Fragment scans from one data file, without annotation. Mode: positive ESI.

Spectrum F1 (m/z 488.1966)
41.0000;100 107.0000;91 239.0000;82 119.0000;77 197.0000;75 97.0000;67 152.0000;63 385.0000;52 77.0000;50 147.0000;41 331.0000;41 267.0000;40 53.0000;33 131.0000;29
